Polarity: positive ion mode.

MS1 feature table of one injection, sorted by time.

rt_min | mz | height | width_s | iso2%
16.68 | 453.414 | 1.7e2 | 8 | -
16.68 | 394.336 | 1.6e2 | 9 | -
16.68 | 525.424 | 1.1e2 | 4 | -
16.68 | 427.400 | 1.0e2 | 11 | -
16.68 | 395.344 | 9.6e1 | 8 | -
16.68 | 689.682 | 9.3e1 | 19 | -
16.68 | 760.599 | 5.6e1 | 10 | -
16.69 | 408.363 | 1.2e2 | 36 | -
16.69 | 696.627 | 1.0e2 | 5 | -
16.69 | 665.673 | 1.0e2 | 5 | -
16.69 | 369.325 | 9.9e1 | 16 | -
16.69 | 611.513 | 9.5e1 | 8 | -
16.69 | 418.344 | 6.8e1 | 11 | -
16.69 | 747.574 | 6.4e1 | 15 | -
16.70 | 663.654 | 1.4e2 | 3 | -
16.71 | 543.462 | 1.6e2 | 5 | -
16.71 | 704.694 | 1.3e2 | 4 | -
16.71 | 702.546 | 1.0e2 | 5 | -
16.71 | 744.588 | 9.5e1 | 12 | -
16.71 | 486.504 | 7.0e1 | 4 | -
16.71 | 720.726 | 6.0e1 | 5 | -
16.71 | 400.394 | 4.8e1 | 6 | -
16.71 | 282.288 | 3.7e1 | 3 | -
16.72 | 410.369 | 1.8e2 | 6 | -
16.72 | 559.493 | 1.8e2 | 16 | -
16.72 | 501.413 | 1.8e2 | 8 | -
16.72 | 575.540 | 1.8e2 | 9 | -
16.72 | 652.673 | 1.7e2 | 5 | -
16.72 | 459.367 | 1.6e2 | 11 | -
16.72 | 514.437 | 1.6e2 | 10 | -
16.72 | 658.510 | 1.4e2 | 11 | -
16.72 | 421.359 | 1.1e2 | 6 | -
16.72 | 680.712 | 9.2e1 | 7 | -
16.72 | 691.687 | 9.1e1 | 12 | -
16.72 | 728.589 | 8.6e1 | 5 | -
16.72 | 444.358 | 7.6e1 | 8 | -
16.72 | 416.329 | 6.7e1 | 6 | -
16.72 | 557.586 | 6.6e1 | 3 | -
16.72 | 413.392 | 6.4e1 | 8 | -
16.72 | 349.288 | 5.3e1 | 4 | -
